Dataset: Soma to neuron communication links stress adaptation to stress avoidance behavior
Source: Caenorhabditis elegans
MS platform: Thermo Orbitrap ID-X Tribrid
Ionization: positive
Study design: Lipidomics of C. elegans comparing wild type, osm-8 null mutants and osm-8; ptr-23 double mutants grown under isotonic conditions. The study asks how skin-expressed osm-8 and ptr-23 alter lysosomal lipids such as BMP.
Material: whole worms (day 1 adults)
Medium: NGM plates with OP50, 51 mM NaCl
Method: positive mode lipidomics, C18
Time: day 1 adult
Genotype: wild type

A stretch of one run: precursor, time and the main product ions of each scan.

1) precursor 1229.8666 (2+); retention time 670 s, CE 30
184.073 100
228.313 19
428.837 14
530.564 14
696.399 14
856.095 18

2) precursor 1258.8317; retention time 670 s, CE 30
184.073 100
417.982 64
520.232 73

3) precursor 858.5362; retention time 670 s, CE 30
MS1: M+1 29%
162.956 87
654.205 66
787.712 61
800.474 100

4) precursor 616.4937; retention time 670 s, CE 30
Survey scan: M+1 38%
67.291 100
96.409 100
178.072 93
381.775 91

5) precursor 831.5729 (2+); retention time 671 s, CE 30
184.073 100
238.901 10
312.278 11
482.184 10
615.535 22
647.500 16
648.499 50
659.503 43
772.499 40
783.498 17
831.576 18
842.561 19

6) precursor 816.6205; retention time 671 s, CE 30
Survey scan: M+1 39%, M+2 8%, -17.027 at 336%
179.938 3
184.073 100
307.086 3
338.197 4
373.929 3
463.324 3
467.904 4
513.079 3
758.568 5
801.528 4

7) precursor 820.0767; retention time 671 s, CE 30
86.096 3
184.073 100

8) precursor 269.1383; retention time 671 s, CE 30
63.330 100
138.192 96
150.213 99
169.119 93
257.522 96

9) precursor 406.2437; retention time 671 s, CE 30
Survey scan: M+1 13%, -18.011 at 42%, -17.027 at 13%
55.254 96
62.731 68
139.171 83
323.572 100
345.342 93

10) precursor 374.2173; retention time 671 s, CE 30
63.724 88
66.436 91
111.150 97
207.469 96
229.859 94
354.920 100

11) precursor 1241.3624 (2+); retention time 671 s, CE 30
184.074 96
224.827 100
854.614 73
1688.416 83
1726.648 88

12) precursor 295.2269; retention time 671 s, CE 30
57.016 91
80.062 95
143.076 100
194.943 87
221.152 93

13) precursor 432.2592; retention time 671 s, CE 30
51.458 93
59.057 93
59.254 77
61.215 94
63.348 82
123.839 87
130.334 83
179.318 91
241.543 90
335.185 100

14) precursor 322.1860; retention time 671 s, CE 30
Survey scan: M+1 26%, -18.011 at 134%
89.364 100
122.768 83
139.516 85
244.443 86

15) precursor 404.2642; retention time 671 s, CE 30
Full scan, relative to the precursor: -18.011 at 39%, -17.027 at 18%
57.067 63
59.539 59
66.468 63
68.444 60
74.364 57
88.112 100
100.672 62
101.194 62
117.542 72
182.683 63
274.773 65

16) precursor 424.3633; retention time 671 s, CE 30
62.982 60
89.059 100
135.859 67
262.242 66

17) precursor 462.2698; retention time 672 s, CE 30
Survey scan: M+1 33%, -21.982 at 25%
88.112 89
113.964 98
143.047 89
156.869 100

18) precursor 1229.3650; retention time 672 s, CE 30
146.982 74
184.074 100
220.002 31
311.353 25
482.753 33
524.300 31
659.497 46
971.097 32

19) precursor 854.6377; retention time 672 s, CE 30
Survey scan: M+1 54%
131.864 7
146.982 11
184.073 100
185.076 17
186.079 8
328.164 7
393.692 8
673.519 24
797.519 8

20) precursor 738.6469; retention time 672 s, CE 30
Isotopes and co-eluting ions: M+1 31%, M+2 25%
100.415 5
184.073 100
355.861 4

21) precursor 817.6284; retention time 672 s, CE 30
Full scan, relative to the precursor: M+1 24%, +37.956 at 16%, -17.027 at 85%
86.096 25
92.024 3
146.982 84
184.073 79
185.077 5
348.033 4
491.255 3
508.319 3
566.002 3
613.520 30
635.500 100
759.491 32

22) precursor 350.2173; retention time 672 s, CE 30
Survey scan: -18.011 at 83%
91.308 90
131.851 96
135.733 100
197.112 96
260.065 90

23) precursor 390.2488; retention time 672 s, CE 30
50.226 14
78.211 16
84.473 14
149.023 100
237.529 15

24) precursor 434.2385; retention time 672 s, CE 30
88.241 82
89.547 100
91.883 85
100.741 89

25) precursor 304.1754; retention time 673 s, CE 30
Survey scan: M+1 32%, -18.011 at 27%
102.668 92
123.042 100
181.698 96
242.706 94

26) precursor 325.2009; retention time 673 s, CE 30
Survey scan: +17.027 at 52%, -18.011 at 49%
64.927 72
79.901 74
121.101 100
179.865 73

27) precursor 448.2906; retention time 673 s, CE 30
80.365 99
145.752 99
324.678 100

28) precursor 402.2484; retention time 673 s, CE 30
186.929 94
245.915 80
285.987 100
290.993 92

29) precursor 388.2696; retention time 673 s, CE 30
54.824 69
88.112 100

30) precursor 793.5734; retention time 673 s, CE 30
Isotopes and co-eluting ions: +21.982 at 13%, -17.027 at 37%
86.097 17
146.982 38
184.073 100
220.979 10
577.520 59
582.628 11
610.489 29

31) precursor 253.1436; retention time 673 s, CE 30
77.596 85
102.456 100
183.495 87

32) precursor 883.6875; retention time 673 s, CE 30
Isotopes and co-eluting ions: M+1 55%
147.108 88
184.074 100
704.994 80
765.310 86

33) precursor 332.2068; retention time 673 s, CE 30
56.558 80
74.816 84
79.733 100
103.676 95
128.943 83
300.000 87

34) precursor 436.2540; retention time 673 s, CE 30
66.819 69
77.550 57
84.671 68
137.136 75
149.023 100
192.615 66

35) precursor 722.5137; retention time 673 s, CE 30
86.096 3
146.982 4
184.073 100
185.077 24
186.078 6
266.285 2
284.184 2

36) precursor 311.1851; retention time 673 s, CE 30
100.052 94
139.065 100
153.166 86

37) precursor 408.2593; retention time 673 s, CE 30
96.033 92
111.079 100
148.120 87
270.931 86
294.873 82
307.213 94

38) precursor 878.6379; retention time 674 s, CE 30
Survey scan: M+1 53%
184.073 100
224.607 4
820.597 6

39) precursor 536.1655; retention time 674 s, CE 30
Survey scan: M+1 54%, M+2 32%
73.047 11
149.045 26
167.055 21
239.094 11
243.224 8
281.051 45
299.061 100
344.976 11
359.028 10
415.037 21

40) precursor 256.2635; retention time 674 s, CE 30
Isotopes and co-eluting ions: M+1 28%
56.501 16
57.351 18
72.108 17
90.950 18
100.691 16
256.264 100

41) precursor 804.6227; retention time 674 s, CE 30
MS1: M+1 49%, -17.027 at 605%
119.078 10
184.073 100
239.042 12
549.497 13
552.822 11
558.226 12
609.932 11

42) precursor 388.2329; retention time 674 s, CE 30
63.032 81
74.481 100
126.391 76
176.620 89

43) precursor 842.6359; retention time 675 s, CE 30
118.842 2
146.982 36
184.073 100
196.224 2
353.306 4
487.215 3
558.497 3
637.523 6
659.501 65
660.506 7
679.830 3
783.493 16
784.585 8

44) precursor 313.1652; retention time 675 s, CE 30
56.192 74
58.405 80
60.580 78
63.514 91
68.726 100
78.702 95
87.144 72
193.158 78
202.459 83
212.735 86
255.617 84
264.567 79

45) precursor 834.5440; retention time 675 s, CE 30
125.000 2
184.073 100

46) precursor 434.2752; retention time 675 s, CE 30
56.606 85
71.203 89
141.418 87
400.157 100

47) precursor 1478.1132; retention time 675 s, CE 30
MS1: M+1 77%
184.073 100
185.076 7
587.504 3
720.554 4
721.557 2
758.573 3
759.570 4

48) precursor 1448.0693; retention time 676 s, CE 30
184.073 100
185.077 7
298.863 3
758.572 8
759.565 4

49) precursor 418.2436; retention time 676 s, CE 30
91.034 88
117.540 86
137.616 91
174.434 97
241.429 100
340.767 100

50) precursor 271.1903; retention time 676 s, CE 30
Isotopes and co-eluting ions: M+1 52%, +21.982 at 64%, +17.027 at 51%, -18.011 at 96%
53.554 100
64.253 89

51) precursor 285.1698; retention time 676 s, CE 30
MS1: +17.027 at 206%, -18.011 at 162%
54.718 92
62.535 81
67.965 83
99.513 90
99.537 100
121.205 90
152.834 81
178.816 90

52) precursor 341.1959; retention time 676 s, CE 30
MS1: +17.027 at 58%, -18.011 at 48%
66.007 100

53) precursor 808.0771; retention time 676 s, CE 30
86.096 8
146.982 24
184.073 100
602.523 6
623.500 2
624.504 17
625.510 4
748.495 8
749.500 2

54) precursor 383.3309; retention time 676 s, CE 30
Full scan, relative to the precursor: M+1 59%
113.163 24
123.079 27
253.550 24
383.330 100

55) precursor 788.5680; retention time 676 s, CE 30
86.096 5
184.042 2
184.073 100
185.077 36
186.078 28
187.081 6

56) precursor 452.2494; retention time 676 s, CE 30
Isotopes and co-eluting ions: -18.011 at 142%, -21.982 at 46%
63.315 77
78.958 68
110.325 80
119.602 76
169.050 85
212.750 100

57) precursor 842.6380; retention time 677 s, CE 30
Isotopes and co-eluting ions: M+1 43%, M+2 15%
125.000 4
146.982 7
184.073 100
185.077 11
660.505 16
708.853 3
735.662 3
784.501 3
785.585 6

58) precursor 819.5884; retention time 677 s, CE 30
86.096 5
146.982 5
184.073 100
603.537 2
636.505 4

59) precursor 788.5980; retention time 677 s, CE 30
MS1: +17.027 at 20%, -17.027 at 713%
86.096 6
87.100 2
184.073 100
185.076 40
186.078 40
187.081 6
400.120 2
758.401 2

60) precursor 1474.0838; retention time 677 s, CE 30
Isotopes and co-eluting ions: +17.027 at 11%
184.073 100
185.077 5
784.585 4
785.593 4
